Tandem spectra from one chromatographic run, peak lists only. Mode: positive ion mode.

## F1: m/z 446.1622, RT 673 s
[
115.9642   100.0%
145.0160   12.6%
155.9956   24.5%
211.0994   9.4%
213.9317   52.4%
231.9424   11.6%
241.1100   20.0%
359.1030   10.3%
364.1096   11.2%
382.1196   9.9%
]

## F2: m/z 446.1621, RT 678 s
[
115.9642   100.0%
133.9749   10.1%
145.0158   16.1%
155.9954   27.8%
213.9316   56.8%
231.9421   12.1%
241.1099   22.6%
359.1033   12.6%
364.1087   14.7%
382.1190   13.0%
]

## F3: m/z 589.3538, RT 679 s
[
64.0165   3.1%
74.0970   7.5%
91.8874   3.1%
120.9568   31.2%
142.1816   3.0%
142.9388   5.2%
289.1446   100.0%
296.8290   2.9%
311.1267   16.4%
329.7953   2.9%
]

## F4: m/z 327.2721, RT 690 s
[
77.0057   44.6%
81.0702   4.2%
83.0857   4.2%
95.0160   100.0%
95.0856   3.1%
97.1014   3.6%
111.1170   2.5%
118.0318   12.9%
309.2614   3.2%
327.2720   40.5%
]

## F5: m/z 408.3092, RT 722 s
[
81.0188   100.0%
94.0265   34.9%
150.0892   17.5%
164.1049   18.0%
178.1207   15.0%
192.1361   12.5%
206.1518   13.0%
221.1755   24.0%
250.1782   86.4%
266.1733   26.7%
]

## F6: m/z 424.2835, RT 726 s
[
96.9926   43.9%
222.1252   8.7%
237.1497   19.7%
252.1371   10.9%
266.1532   8.0%
383.2236   100.0%
]

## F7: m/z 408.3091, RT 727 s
[
81.0188   100.0%
94.0265   31.6%
136.0736   11.5%
164.1053   16.2%
178.1207   15.0%
192.1362   14.5%
206.1520   14.5%
221.1750   26.4%
250.1782   76.4%
266.1743   15.1%
]

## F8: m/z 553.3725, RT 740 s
[
53.0499   3.4%
57.0498   2.8%
91.8876   14.4%
146.8366   3.6%
193.8953   4.4%
232.1119   4.6%
313.1814   100.0%
331.3354   3.4%
342.9900   3.7%
542.5166   4.0%
]

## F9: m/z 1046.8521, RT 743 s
[
55.0185   36.1%
73.0288   4.4%
89.0058   23.0%
115.0214   33.4%
143.0164   100.0%
161.0269   6.9%
329.2150   31.2%
347.2255   3.1%
515.4147   5.8%
]

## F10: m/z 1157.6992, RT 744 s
[
55.0184   7.3%
91.8888   13.9%
115.0213   14.1%
143.0167   21.4%
537.3185   7.9%
537.3958   100.0%
666.5962   4.1%
714.2176   4.1%
718.0358   3.9%
722.0853   4.3%
]

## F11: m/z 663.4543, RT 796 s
[
57.0704   49.4%
147.1175   3.9%
327.0787   32.9%
383.1415   62.5%
439.2039   66.7%
439.2616   5.2%
495.2664   100.0%
551.3284   45.3%
607.3898   15.7%
663.4522   5.0%
]

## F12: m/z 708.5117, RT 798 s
[
57.0705   30.1%
327.0788   16.0%
383.1413   45.9%
383.1887   3.0%
439.1425   3.6%
439.2038   67.5%
495.2666   100.0%
551.3295   34.0%
607.3922   30.1%
663.4570   16.6%
]

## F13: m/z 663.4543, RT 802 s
[
57.0704   41.3%
147.1168   5.6%
251.0472   5.3%
327.0781   42.6%
383.1414   63.3%
439.2038   76.2%
495.2664   100.0%
551.3286   41.3%
607.3900   19.9%
628.0241   2.8%
]

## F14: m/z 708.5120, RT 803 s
[
57.0704   24.4%
251.0466   2.5%
327.0791   15.3%
383.1412   35.4%
439.2040   62.8%
495.2662   100.0%
511.8523   2.1%
551.3280   33.8%
607.3910   28.0%
663.4558   12.1%
]

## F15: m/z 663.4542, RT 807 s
[
57.0705   47.7%
80.0137   4.7%
105.9114   4.9%
151.9577   4.8%
327.0788   35.5%
383.1409   57.3%
439.2038   62.5%
495.2665   100.0%
551.3269   39.0%
607.3915   21.2%
]

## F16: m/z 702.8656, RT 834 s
[
90.9768   58.2%
158.9644   63.8%
226.9518   100.0%
294.9375   2.6%
362.9266   7.0%
385.9208   2.3%
430.9172   3.0%
450.9494   2.1%
534.8293   2.4%
574.6012   2.3%
]

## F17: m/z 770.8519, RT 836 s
[
90.9768   52.8%
158.9644   50.2%
226.9519   100.0%
294.9392   2.1%
362.9283   11.2%
430.9131   2.7%
]

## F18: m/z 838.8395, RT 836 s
[
90.9767   44.2%
158.9644   62.2%
226.9518   100.0%
278.9510   2.3%
294.9395   4.5%
328.9551   2.0%
362.9268   16.8%
430.9142   6.8%
671.9809   2.2%
728.1206   2.3%
]

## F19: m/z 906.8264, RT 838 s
[
90.9767   42.9%
158.8483   2.8%
158.9643   47.6%
226.9517   100.0%
294.9391   3.6%
352.0204   2.5%
362.9263   13.3%
430.9149   8.4%
442.8873   2.9%
641.4388   2.8%
]

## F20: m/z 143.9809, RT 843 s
[
56.9654   13.6%
61.0078   7.7%
70.0130   56.6%
79.0182   100.0%
80.0162   8.1%
82.0228   5.7%
88.0234   22.5%
91.0281   13.5%
102.9545   7.1%
120.9651   29.0%
]

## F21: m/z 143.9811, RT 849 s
[
56.9654   13.1%
61.0078   10.1%
70.0130   68.2%
71.0109   5.4%
79.0182   100.0%
80.0161   7.4%
82.0228   7.5%
88.0233   16.6%
91.0280   14.6%
120.9651   5.0%
]

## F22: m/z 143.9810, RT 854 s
[
56.9654   12.9%
61.0078   7.9%
70.0130   66.7%
71.0109   4.4%
79.0182   100.0%
80.0162   8.6%
82.0227   7.1%
88.0234   20.0%
91.0280   13.8%
120.9651   2.6%
]

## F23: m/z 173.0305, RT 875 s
[
90.9034   4.1%
99.0033   8.5%
104.0088   5.5%
113.9638   10.5%
122.0194   56.6%
131.9300   10.7%
132.0037   50.3%
149.9406   10.8%
150.0144   100.0%
173.0306   4.4%
]

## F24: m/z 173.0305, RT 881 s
[
90.9035   7.5%
99.0035   8.3%
104.0087   5.2%
113.9639   18.0%
122.0194   61.1%
131.9301   15.6%
132.0038   52.1%
149.9408   14.7%
149.9798   5.4%
150.0145   100.0%
]

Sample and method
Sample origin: Mus musculus
Instrument: Q Exactive
Preparation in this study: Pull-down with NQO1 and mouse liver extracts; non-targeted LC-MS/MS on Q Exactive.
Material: liver extract
Dataset: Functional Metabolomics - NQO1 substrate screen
